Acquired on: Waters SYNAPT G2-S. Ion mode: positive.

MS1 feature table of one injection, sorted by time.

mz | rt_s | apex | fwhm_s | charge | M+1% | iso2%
184.880 | 323 | 1.4e2 | 7 | - | - | -
187.122 | 323 | 1.3e2 | 6 | - | - | -
277.105 | 324 | 2.7e2 | 10 | - | - | -
209.924 | 324 | 2.4e2 | 8 | - | - | -
136.106 | 324 | 2.0e2 | 6 | - | - | -
115.957 | 324 | 1.8e2 | 6 | - | - | -
182.186 | 324 | 9.4e1 | 6 | - | - | -
199.179 | 324 | 2.8e2 | 5 | - | - | -
195.117 | 324 | 2.6e2 | 8 | - | - | -
190.928 | 324 | 2.6e2 | 17 | - | - | -
187.089 | 324 | 2.5e2 | 6 | - | - | -
222.124 | 324 | 2.4e2 | 4 | - | - | -
140.959 | 324 | 2.3e2 | 5 | - | - | -
429.246 | 324 | 1.6e2 | 9 | - | - | -
101.958 | 324 | 1.5e2 | 8 | - | - | -
170.091 | 324 | 1.4e2 | 5 | - | - | -
127.973 | 325 | 3.6e2 | 5 | - | - | -
192.936 | 325 | 2.9e2 | 6 | - | - | -
157.997 | 325 | 2.7e2 | 5 | - | - | -
99.962 | 325 | 2.6e2 | 5 | - | - | -
144.984 | 325 | 1.6e2 | 6 | - | - | -
181.099 | 325 | 9.2e1 | 6 | - | - | -
284.233 | 325 | 3.1e2 | 4 | - | - | -
114.955 | 325 | 2.1e2 | 5 | - | - | -
220.053 | 325 | 1.8e2 | 6 | - | - | -
179.102 | 325 | 1.3e2 | 12 | - | - | -
279.863 | 325 | 1.2e2 | 6 | - | - | -
151.919 | 326 | 3.3e2 | 10 | - | - | -
199.144 | 326 | 2.2e2 | 9 | - | - | -
207.982 | 326 | 1.6e2 | 9 | - | - | -
92.959 | 326 | 1.4e2 | 6 | - | - | -
240.881 | 326 | 1.2e2 | 9 | - | - | -
236.936 | 328 | 1.4e2 | 6 | - | - | -
182.957 | 328 | 3.2e2 | 14 | - | - | -
284.206 | 328 | 1.6e2 | 9 | - | - | -
131.944 | 328 | 1.5e2 | 10 | - | - | -
209.977 | 328 | 1.4e2 | 11 | - | - | -
124.949 | 328 | 1.3e2 | 8 | - | - | -
194.949 | 328 | 1.2e2 | 9 | - | - | -
284.236 | 329 | 4.3e2 | 8 | - | - | -
183.108 | 329 | 4.1e2 | 2 | - | - | -
98.980 | 329 | 2.1e2 | 5 | - | - | -
109.962 | 329 | 1.4e2 | 7 | - | - | -
130.059 | 329 | 2.1e2 | 11 | - | - | -
214.138 | 330 | 2.5e2 | 9 | - | - | -
126.979 | 330 | 2.0e2 | 12 | - | - | -
317.050 | 330 | 1.9e2 | 10 | - | - | -
138.964 | 330 | 1.3e2 | 5 | - | - | -
145.029 | 330 | 2.3e2 | 3 | - | - | -
222.955 | 330 | 1.4e2 | 7 | - | - | -
301.077 | 331 | 3.4e2 | 14 | - | - | -
133.080 | 331 | 1.6e2 | 10 | - | - | -
156.956 | 331 | 1.4e2 | 10 | - | - | -
199.088 | 331 | 1.1e2 | 4 | - | - | -
140.954 | 331 | 9.0e1 | 6 | - | - | -
156.038 | 331 | 2.7e2 | 2 | - | - | -
101.933 | 331 | 1.0e2 | 4 | - | - | -
225.104 | 332 | 1.5e2 | 3 | - | - | -
155.113 | 332 | 9.8e1 | 4 | - | - | -
309.935 | 332 | 9.5e1 | 4 | - | - | -
140.986 | 332 | 8.7e1 | 5 | - | - | -
181.927 | 332 | 3.0e2 | 3 | - | - | -
191.934 | 332 | 2.4e2 | 6 | - | - | -
135.075 | 332 | 1.6e2 | 4 | - | - | -
111.085 | 332 | 1.5e2 | 8 | - | - | -
258.884 | 332 | 1.2e2 | 4 | - | - | -
143.950 | 332 | 1.1e2 | 9 | - | - | -
125.101 | 332 | 1.0e2 | 15 | - | - | -
172.971 | 333 | 2.0e2 | 21 | - | - | -
142.955 | 333 | 1.1e2 | 6 | - | - | -
181.103 | 333 | 1.3e2 | 8 | - | - | -
112.949 | 334 | 4.1e2 | 4 | - | - | -
114.964 | 334 | 2.4e2 | 14 | - | - | -
122.053 | 334 | 1.6e2 | 9 | - | - | -
183.091 | 334 | 1.5e2 | 3 | - | - | -
133.921 | 334 | 1.4e2 | 4 | - | - | -
156.036 | 334 | 4.6e2 | 5 | - | - | -
174.144 | 334 | 2.0e2 | 6 | - | - | -
230.884 | 334 | 2.0e2 | 5 | - | - | -
192.133 | 334 | 1.8e2 | 7 | - | - | -
194.113 | 335 | 4.4e2 | 4 | - | - | -
215.084 | 335 | 3.0e2 | 4 | - | - | -
154.985 | 335 | 2.3e2 | 4 | - | - | -
90.970 | 335 | 1.5e2 | 4 | - | - | -
178.116 | 335 | 1.2e2 | 6 | - | - | -
192.143 | 335 | 1.6e2 | 14 | - | - | -
222.122 | 336 | 1.5e2 | 2 | - | - | -
168.949 | 336 | 1.4e2 | 7 | - | - | -
192.933 | 336 | 1.3e2 | 3 | - | - | -
156.037 | 337 | 3.6e2 | 7 | - | - | -
155.112 | 337 | 2.0e2 | 5 | - | - | -
130.001 | 337 | 1.7e2 | 24 | - | - | -
89.064 | 337 | 1.3e2 | 13 | - | - | -
227.088 | 337 | 1.1e2 | 8 | - | - | -
114.999 | 338 | 1.2e2 | 7 | - | - | -
86.946 | 338 | 9.3e1 | 8 | - | - | -
157.998 | 338 | 8.9e1 | 7 | - | - | -
231.117 | 338 | 3.9e2 | 6 | - | - | -
114.959 | 338 | 3.4e2 | 5 | - | - | -
127.973 | 338 | 2.9e2 | 8 | - | - | -
192.944 | 338 | 2.9e2 | 12 | - | - | -
138.958 | 338 | 2.4e2 | 4 | - | - | -
367.268 | 338 | 2.4e2 | 7 | - | - | -
151.916 | 338 | 2.3e2 | 11 | - | - | -
187.121 | 338 | 2.2e2 | 4 | - | - | -
181.117 | 338 | 1.5e2 | 7 | - | - | -
179.985 | 338 | 1.4e2 | 6 | - | - | -
105.947 | 338 | 1.3e2 | 7 | - | - | -
218.925 | 340 | 2.1e2 | 8 | - | - | -
215.122 | 340 | 2.0e2 | 5 | - | - | -
281.097 | 340 | 1.9e2 | 4 | - | - | -
112.963 | 340 | 1.8e2 | 22 | - | - | -
193.925 | 340 | 1.6e2 | 6 | - | - | -
92.959 | 340 | 1.5e2 | 7 | - | - | -
195.909 | 341 | 4.4e2 | 9 | - | - | -
199.178 | 341 | 1.9e2 | 6 | - | - | -
218.104 | 341 | 1.2e2 | 8 | - | - | -
91.046 | 341 | 9.3e1 | 4 | - | - | -
135.986 | 341 | 1.6e2 | 8 | - | - | -
158.955 | 341 | 1.4e2 | 8 | - | - | -
141.978 | 342 | 3.0e2 | 10 | - | - | -
115.957 | 342 | 2.2e2 | 6 | - | - | -
182.131 | 342 | 1.6e2 | 8 | - | - | -
285.239 | 342 | 9.5e1 | 3 | - | - | -
109.962 | 343 | 2.4e2 | 2 | - | - | -
140.062 | 343 | 2.2e2 | 7 | - | - | -
170.091 | 343 | 2.1e2 | 27 | - | - | -
192.140 | 343 | 1.8e2 | 9 | - | - | -
231.116 | 343 | 1.1e2 | 6 | - | - | -
140.960 | 343 | 3.2e2 | 4 | - | - | -
99.962 | 343 | 1.7e2 | 9 | - | - | -
114.966 | 343 | 1.1e2 | 5 | - | - | -
190.930 | 344 | 3.6e2 | 9 | - | - | -
136.915 | 344 | 2.8e2 | 5 | - | - | -
114.962 | 344 | 2.4e2 | 3 | - | - | -
214.139 | 344 | 2.2e2 | 5 | - | - | -
429.248 | 344 | 1.8e2 | 11 | - | - | -
213.106 | 344 | 1.0e2 | 4 | - | - | -
97.956 | 344 | 3.1e2 | 7 | - | - | -
116.969 | 344 | 2.7e2 | 12 | - | - | -
114.084 | 344 | 2.6e2 | 3 | - | - | -
136.925 | 344 | 2.4e2 | 3 | - | - | -
156.957 | 344 | 1.8e2 | 4 | - | - | -
167.912 | 344 | 1.3e2 | 4 | - | - | -
209.924 | 345 | 3.4e2 | 13 | - | - | -
138.984 | 345 | 2.3e2 | 4 | - | - | -
101.944 | 345 | 1.5e2 | 4 | - | - | -
229.102 | 345 | 1.5e2 | 4 | - | - | -
131.945 | 345 | 1.1e2 | 8 | - | - | -
125.099 | 345 | 9.4e1 | 3 | - | - | -
204.098 | 345 | 9.3e1 | 6 | - | - | -
194.111 | 346 | 4.3e2 | 8 | - | - | -
204.117 | 346 | 3.0e2 | 4 | - | - | -
98.963 | 346 | 2.2e2 | 8 | - | - | -
142.959 | 346 | 2.2e2 | 4 | - | - | -
293.106 | 346 | 1.8e2 | 7 | - | - | -
163.033 | 346 | 1.5e2 | 4 | - | - | -
130.060 | 346 | 1.2e2 | 9 | - | - | -
275.047 | 346 | 3.5e2 | 6 | - | - | -
184.989 | 346 | 2.0e2 | 3 | - | - | -
140.957 | 346 | 1.1e2 | 5 | - | - | -
191.936 | 347 | 3.1e2 | 10 | - | - | -
215.087 | 347 | 2.8e2 | 6 | - | - | -
219.170 | 347 | 7.7e1 | 4 | - | - | -
316.212 | 347 | 4.4e2 | 7 | - | - | -
190.929 | 347 | 4.3e2 | 3 | - | - | -
158.090 | 347 | 3.8e2 | 5 | - | - | -
301.072 | 347 | 3.0e2 | 6 | - | - | -
179.062 | 347 | 1.3e2 | 3 | - | - | -
182.956 | 348 | 3.3e2 | 5 | - | - | -
144.977 | 348 | 2.0e2 | 10 | - | - | -
157.997 | 348 | 1.8e2 | 10 | - | - | -
118.079 | 348 | 1.7e2 | 12 | - | - | -
309.185 | 348 | 1.7e2 | 7 | - | - | -
193.158 | 348 | 1.5e2 | 6 | - | - | -
92.959 | 348 | 2.0e2 | 9 | - | - | -
139.957 | 348 | 1.4e2 | 9 | - | - | -
281.098 | 349 | 1.5e2 | 9 | - | - | -
246.858 | 349 | 8.1e1 | 5 | - | - | -
328.236 | 349 | 3.8e2 | 5 | - | - | -
312.326 | 349 | 2.8e2 | 6 | - | - | -
197.124 | 349 | 2.7e2 | 9 | - | - | -
166.953 | 349 | 2.4e2 | 38 | - | - | -
134.936 | 349 | 1.9e2 | 6 | - | - | -
114.958 | 349 | 1.2e2 | 10 | - | - | -
321.132 | 350 | 2.3e2 | 8 | - | - | -
199.178 | 350 | 2.1e2 | 7 | - | - | -
239.146 | 350 | 1.9e2 | 7 | - | - | -
201.106 | 350 | 1.9e2 | 11 | - | - | -
94.958 | 351 | 2.9e2 | 9 | - | - | -
154.976 | 351 | 2.0e2 | 9 | - | - | -
174.144 | 353 | 2.5e2 | 7 | - | - | -
177.122 | 353 | 2.0e2 | 37 | - | - | -
192.939 | 353 | 1.9e2 | 4 | - | - | -
122.053 | 353 | 1.4e2 | 7 | - | - | -
124.080 | 353 | 1.1e2 | 8 | - | - | -
152.973 | 353 | 7.4e1 | 5 | - | - | -
268.909 | 353 | 2.7e2 | 11 | - | - | -
172.128 | 353 | 2.0e2 | 5 | - | - | -
214.136 | 354 | 2.5e2 | 8 | - | - | -
158.956 | 354 | 1.6e2 | 6 | - | - | -
384.272 | 354 | 1.2e2 | 6 | - | - | -
367.266 | 354 | 1.5e2 | 6 | - | - | -
296.904 | 354 | 9.6e1 | 4 | - | - | -
110.003 | 354 | 9.2e1 | 4 | - | - | -
192.943 | 355 | 1.9e2 | 3 | - | - | -
124.949 | 355 | 1.3e2 | 7 | - | - | -
161.008 | 356 | 3.9e2 | 3 | - | - | -
116.968 | 356 | 3.2e2 | 9 | - | - | -
99.962 | 356 | 2.5e2 | 9 | - | - | -
138.956 | 356 | 9.6e1 | 4 | - | - | -
109.963 | 356 | 1.6e2 | 6 | - | - | -
136.106 | 357 | 1.4e2 | 2 | - | - | -
182.129 | 357 | 1.3e2 | 11 | - | - | -
141.977 | 357 | 2.9e2 | 16 | - | - | -
199.175 | 357 | 2.1e2 | 7 | - | - | -
139.956 | 357 | 1.6e2 | 6 | - | - | -
184.988 | 357 | 1.5e2 | 4 | - | - | -
133.080 | 358 | 1.5e2 | 10 | - | - | -
131.998 | 358 | 1.1e2 | 4 | - | - | -
114.084 | 358 | 5.1e2 | 3 | - | - | -
192.946 | 358 | 2.8e2 | 6 | - | - | -
170.112 | 358 | 1.8e2 | 5 | - | - | -
163.033 | 358 | 1.7e2 | 4 | - | - | -
282.905 | 358 | 1.2e2 | 7 | - | - | -
204.114 | 359 | 2.7e2 | 4 | - | - | -
135.985 | 359 | 2.2e2 | 4 | - | - | -
115.958 | 359 | 1.8e2 | 9 | - | - | -
247.889 | 359 | 1.7e2 | 6 | - | - | -
215.084 | 359 | 1.4e2 | 10 | - | - | -
239.087 | 359 | 1.4e2 | 4 | - | - | -
101.933 | 359 | 1.3e2 | 14 | - | - | -
368.274 | 359 | 1.3e2 | 7 | - | - | -
137.958 | 360 | 3.9e2 | 5 | - | - | -
191.934 | 360 | 3.4e2 | 2 | - | - | -
190.931 | 360 | 3.0e2 | 4 | - | - | -
142.958 | 360 | 3.0e2 | 9 | - | - | -
127.973 | 360 | 2.2e2 | 12 | - | - | -
131.923 | 360 | 3.0e2 | 3 | - | - | -
156.034 | 360 | 2.5e2 | 4 | - | - | -
201.883 | 360 | 2.0e2 | 5 | - | - | -
184.991 | 360 | 2.0e2 | 4 | - | - | -
140.991 | 360 | 1.6e2 | 6 | - | - | -
140.087 | 360 | 1.3e2 | 5 | - | - | -
284.236 | 361 | 4.8e2 | 9 | - | - | -
182.958 | 361 | 2.9e2 | 13 | - | - | -
429.246 | 361 | 2.5e2 | 4 | - | - | -
192.934 | 361 | 1.4e2 | 14 | - | - | -
173.073 | 362 | 4.7e2 | 6 | - | - | -
261.130 | 362 | 4.1e2 | 8 | - | - | -
183.107 | 362 | 3.3e2 | 11 | - | - | -
143.954 | 362 | 2.3e2 | 6 | - | - | -
136.925 | 362 | 1.9e2 | 16 | - | - | -
112.964 | 362 | 1.7e2 | 4 | - | - | -
193.158 | 362 | 1.2e2 | 5 | - | - | -
279.862 | 362 | 6.4e1 | 3 | - | - | -
118.079 | 363 | 2.8e2 | 7 | - | - | -
181.103 | 363 | 2.5e2 | 7 | - | - | -
97.984 | 363 | 1.9e2 | 19 | - | - | -
192.943 | 364 | 2.4e2 | 6 | - | - | -
172.971 | 364 | 2.4e2 | 11 | - | - | -
125.979 | 366 | 4.9e2 | 6 | - | - | -
140.995 | 366 | 2.9e2 | 7 | - | - | -
367.267 | 366 | 2.6e2 | 10 | - | - | -
105.027 | 366 | 2.1e2 | 14 | - | - | -
100.925 | 366 | 1.6e2 | 14 | - | - | -
159.094 | 366 | 1.6e2 | 9 | - | - | -
126.981 | 366 | 1.4e2 | 6 | - | - | -
209.976 | 366 | 1.1e2 | 7 | - | - | -
313.906 | 366 | 9.9e1 | 9 | - | - | -
229.138 | 366 | 2.0e2 | 8 | - | - | -
258.886 | 366 | 1.6e2 | 13 | - | - | -
307.858 | 366 | 1.6e2 | 7 | - | - | -
383.264 | 366 | 1.4e2 | 6 | - | - | -
90.970 | 366 | 1.4e2 | 7 | - | - | -
145.029 | 367 | 2.0e2 | 10 | - | - | -
208.937 | 367 | 1.9e2 | 12 | - | - | -
233.072 | 367 | 1.4e2 | 4 | - | - | -
173.076 | 367 | 1.8e2 | 5 | - | - | -
167.912 | 367 | 1.6e2 | 12 | - | - | -
107.043 | 367 | 9.7e1 | 5 | - | - | -
131.923 | 368 | 1.9e2 | 3 | - | - | -
429.249 | 368 | 1.9e2 | 7 | - | - | -
95.966 | 368 | 1.7e2 | 17 | - | - | -
232.068 | 368 | 9.4e1 | 6 | - | - | -
230.887 | 369 | 4.4e2 | 15 | - | - | -
190.927 | 369 | 3.0e2 | 14 | - | - | -
199.176 | 369 | 2.1e2 | 3 | - | - | -
114.999 | 369 | 2.1e2 | 5 | - | - | -
214.135 | 369 | 2.0e2 | 11 | - | - | -
179.058 | 369 | 1.8e2 | 22 | - | - | -
114.964 | 369 | 1.6e2 | 21 | - | - | -
195.910 | 369 | 3.8e2 | 4 | - | - | -
149.090 | 369 | 1.7e2 | 8 | - | - | -
112.960 | 369 | 1.4e2 | 7 | - | - | -
301.073 | 370 | 3.4e2 | 3 | - | - | -
158.956 | 370 | 1.7e2 | 7 | - | - | -
140.063 | 370 | 1.8e2 | 8 | - | - | -
218.924 | 370 | 1.7e2 | 9 | - | - | -
97.953 | 370 | 1.5e2 | 5 | - | - | -
151.071 | 370 | 1.0e2 | 5 | - | - | -
372.262 | 371 | 3.8e2 | 4 | - | - | -
365.159 | 371 | 3.2e2 | 6 | - | - | -
144.976 | 371 | 2.4e2 | 13 | - | - | -
133.079 | 371 | 1.6e2 | 4 | - | - | -
344.228 | 371 | 1.2e2 | 7 | - | - | -
100.950 | 372 | 5.0e2 | 8 | - | - | -
149.017 | 372 | 3.0e2 | 4 | - | - | -
279.861 | 372 | 1.9e2 | 6 | - | - | -
114.084 | 372 | 1.8e2 | 21 | - | - | -
174.122 | 372 | 2.2e2 | 4 | - | - | -
135.074 | 372 | 2.0e2 | 16 | - | - | -
177.107 | 372 | 1.9e2 | 5 | - | - | -
305.157 | 372 | 1.9e2 | 6 | - | - | -
174.144 | 372 | 1.8e2 | 5 | - | - | -
136.916 | 372 | 1.3e2 | 11 | - | - | -
91.048 | 372 | 7.2e1 | 7 | - | - | -
158.091 | 374 | 5.1e2 | 3 | - | - | -
195.907 | 374 | 4.0e2 | 18 | - | - | -
126.965 | 374 | 3.9e2 | 15 | - | - | -
152.975 | 374 | 1.9e2 | 6 | - | - | -
208.941 | 374 | 1.8e2 | 10 | - | - | -
130.058 | 374 | 1.4e2 | 6 | - | - | -
194.001 | 374 | 1.2e2 | 4 | - | - | -
201.107 | 375 | 2.8e2 | 3 | - | - | -
301.075 | 375 | 4.6e2 | 4 | - | - | -
191.936 | 375 | 4.0e2 | 5 | - | - | -
311.202 | 375 | 2.2e2 | 7 | - | - | -
241.881 | 375 | 1.9e2 | 10 | - | - | -
156.954 | 375 | 1.3e2 | 7 | - | - | -
327.208 | 376 | 2.5e2 | 2 | - | - | -
124.950 | 376 | 1.5e2 | 6 | - | - | -
293.109 | 376 | 2.7e2 | 3 | - | - | -
115.958 | 376 | 2.0e2 | 8 | - | - | -
257.099 | 376 | 1.4e2 | 10 | - | - | -
131.926 | 378 | 2.8e2 | 5 | - | - | -
161.007 | 379 | 3.9e2 | 7 | - | - | -
140.990 | 379 | 2.6e2 | 5 | - | - | -
99.962 | 379 | 2.6e2 | 6 | - | - | -
222.955 | 379 | 1.6e2 | 15 | - | - | -
190.930 | 380 | 4.2e2 | 12 | - | - | -
187.120 | 380 | 1.9e2 | 21 | - | - | -
327.203 | 380 | 1.7e2 | 4 | - | - | -
95.966 | 380 | 1.5e2 | 7 | - | - | -
135.037 | 380 | 1.1e2 | 6 | - | - | -
204.114 | 381 | 2.1e2 | 8 | - | - | -
429.249 | 381 | 1.8e2 | 9 | - | - | -
105.947 | 381 | 1.0e2 | 9 | - | - | -
245.134 | 382 | 3.7e2 | 16 | - | - | -
114.960 | 382 | 3.2e2 | 5 | - | - | -
259.115 | 382 | 2.0e2 | 11 | - | - | -
170.088 | 382 | 1.7e2 | 15 | - | - | -
130.058 | 382 | 1.4e2 | 5 | - | - | -
195.116 | 382 | 1.3e2 | 14 | - | - | -
219.052 | 382 | 4.2e2 | 30 | - | - | -
142.960 | 382 | 4.0e2 | 3 | - | - | -
131.924 | 382 | 2.7e2 | 5 | - | - | -
199.177 | 382 | 2.2e2 | 21 | - | - | -
199.144 | 382 | 2.1e2 | 8 | - | - | -
383.264 | 382 | 1.7e2 | 10 | - | - | -
123.073 | 382 | 1.3e2 | 5 | - | - | -
209.976 | 382 | 1.3e2 | 9 | - | - | -
161.090 | 383 | 3.3e2 | 9 | - | - | -
275.145 | 383 | 1.9e2 | 5 | - | - | -
140.064 | 383 | 1.5e2 | 11 | - | - | -
168.948 | 383 | 1.3e2 | 5 | - | - | -
122.053 | 383 | 1.4e2 | 5 | - | - | -
152.973 | 383 | 1.3e2 | 4 | - | - | -
172.973 | 383 | 1.2e2 | 7 | - | - | -
413.273 | 384 | 3.7e2 | 9 | - | - | -
157.997 | 384 | 1.8e2 | 10 | - | - | -
282.904 | 384 | 1.2e2 | 5 | - | - | -
170.972 | 386 | 2.6e2 | 9 | - | - | -
192.143 | 386 | 2.1e2 | 20 | - | - | -
144.987 | 386 | 1.6e2 | 13 | - | - | -
225.107 | 386 | 1.5e2 | 15 | - | - | -
214.135 | 386 | 2.3e2 | 15 | - | - | -
183.093 | 386 | 1.6e2 | 11 | - | - | -
98.978 | 386 | 1.4e2 | 23 | - | - | -
110.002 | 386 | 1.2e2 | 10 | - | - | -
201.882 | 387 | 2.7e2 | 7 | - | - | -
97.985 | 387 | 2.1e2 | 10 | - | - | -
150.122 | 387 | 1.9e2 | 8 | - | - | -
227.086 | 387 | 1.2e2 | 9 | - | - | -
312.325 | 388 | 4.2e2 | 7 | - | - | -
209.924 | 388 | 2.8e2 | 11 | - | - | -
229.102 | 391 | 3.6e2 | 15 | - | - | -
268.909 | 391 | 3.6e2 | 7 | - | - | -
229.138 | 391 | 2.9e2 | 10 | - | - | -
208.940 | 391 | 2.6e2 | 9 | - | - | -
135.984 | 391 | 1.5e2 | 19 | - | - | -
239.087 | 391 | 1.3e2 | 11 | - | - | -
133.078 | 391 | 1.2e2 | 11 | - | - | -
222.122 | 391 | 1.1e2 | 8 | - | - | -
195.908 | 392 | 4.0e2 | 12 | - | - | -
149.018 | 392 | 3.3e2 | 16 | - | - | -
231.096 | 392 | 2.5e2 | 12 | - | - | -
184.880 | 392 | 1.0e2 | 15 | - | - | -
171.094 | 393 | 3.5e2 | 19 | - | - | -
309.937 | 393 | 1.7e2 | 8 | - | - | -
